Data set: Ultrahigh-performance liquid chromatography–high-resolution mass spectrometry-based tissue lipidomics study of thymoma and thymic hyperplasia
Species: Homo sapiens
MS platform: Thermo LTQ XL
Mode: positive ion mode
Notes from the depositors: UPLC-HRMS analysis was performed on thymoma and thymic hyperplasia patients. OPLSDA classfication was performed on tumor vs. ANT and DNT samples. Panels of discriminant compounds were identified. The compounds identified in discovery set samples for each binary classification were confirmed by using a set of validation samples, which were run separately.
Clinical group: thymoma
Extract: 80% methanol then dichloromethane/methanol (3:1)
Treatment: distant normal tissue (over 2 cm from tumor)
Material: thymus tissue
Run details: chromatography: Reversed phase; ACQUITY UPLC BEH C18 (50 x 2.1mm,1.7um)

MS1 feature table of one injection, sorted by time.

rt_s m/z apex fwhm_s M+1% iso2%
610 703.530 6.1e3 8 - -
611 356.352 1.1e4 64 - -
612 752.627 1.1e4 14 42 -
612 761.607 1.1e4 22 - -
612 752.495 7.2e3 28 57 -
612 339.335 6.2e3 34 - -
613 772.604 2.0e4 7 - -
613 198.279 1.6e4 20 - -
613 200.142 1.2e4 9 - -
613 702.521 1.1e4 14 - -
613 753.525 8.9e3 13 - -
613 796.641 8.3e3 5 - -
613 764.637 6.6e3 35 - -
613 734.541 6.5e3 16 - -
614 732.589 1.3e4 27 53 -
614 800.560 7.4e3 8 - -
614 605.508 7.0e3 16 - -
615 774.639 7.7e3 10 - -
615 429.392 7.8e3 13 - -
615 1181.985 7.3e3 20 83 -
615 429.367 7.2e3 11 - -
615 157.134 6.7e3 10 - -
616 732.553 1.7e4 25 53 -
616 849.653 9.3e3 26 - -
617 772.640 9.5e3 5 - -
617 752.640 6.7e3 24 - -
617 754.588 6.4e3 24 - -
619 151.035 1.1e4 31 - -
620 384.322 6.2e3 31 - -
623 423.306 1.0e4 32 - -
623 610.566 1.0e4 22 - -
623 998.834 9.6e3 16 62 -
623 384.331 8.4e3 7 - -
623 104.070 7.4e3 10 - -
624 200.146 1.1e4 12 - -
624 428.337 8.3e3 42 - -
624 752.614 7.6e3 15 - -
624 753.603 7.1e3 13 - -
625 198.282 1.7e4 8 - -
625 868.527 7.4e3 11 - -
625 593.511 6.9e3 10 42 -
626 187.126 1.5e4 5 - -
626 781.607 1.0e4 13 61 -
626 841.639 7.3e3 14 - -
626 702.522 7.2e3 8 - -
627 384.336 1.6e4 28 - -
627 752.505 7.9e3 29 - -
627 800.566 7.4e3 6 - -
629 798.637 1.6e4 40 - -
629 733.558 7.7e3 14 - -
629 384.327 7.6e3 34 - -
630 198.282 1.5e4 7 - -
630 200.143 1.2e4 24 - -
630 659.492 6.0e3 9 - -
631 800.555 6.1e3 8 - -
632 797.639 1.1e4 10 - -
633 657.485 7.3e4 24 - -
633 752.524 1.0e4 11 - -
633 200.139 9.4e3 9 - -
633 338.331 9.2e3 20 - -
635 641.511 7.4e4 24 31 7
635 384.365 1.0e4 23 - -
635 429.392 7.5e3 18 - -
636 658.488 2.7e4 14 - -
636 384.358 2.4e4 80 - -
636 636.576 1.2e4 22 60 -
636 747.637 6.1e3 18 - -
637 139.123 6.0e3 29 - -
638 728.518 1.2e4 28 - -
639 824.650 1.0e4 29 - -
639 730.585 7.6e3 6 - -
639 792.579 7.2e3 8 - -
640 728.532 1.8e4 8 - -
640 800.628 8.8e3 11 - -
640 575.501 6.9e3 31 - -
640 610.573 6.8e3 12 - -
641 780.590 1.4e4 13 - -
641 774.561 1.1e4 42 - -
641 611.607 9.8e3 12 56 -
641 728.611 8.8e3 15 - -
641 729.597 7.3e3 25 - -
643 588.533 7.7e3 8 - -
644 200.148 1.0e4 6 - -
644 423.308 6.9e3 9 - -
644 273.494 6.7e3 42 - -
644 275.212 6.2e3 10 - -
645 758.605 2.4e4 22 57 -
645 763.572 6.2e3 27 - -
646 750.541 2.3e4 35 - -
646 728.514 1.3e4 11 - -
646 728.602 1.2e4 13 - -
646 384.365 9.9e3 4 - -
646 759.584 8.6e3 6 - -
646 786.628 8.4e3 18 - -
646 548.539 8.3e3 14 - -
646 728.626 8.3e3 8 - -
646 800.574 8.1e3 23 - -
646 844.525 7.2e3 12 - -
647 766.573 1.9e4 34 - -
647 763.585 1.3e4 9 - -
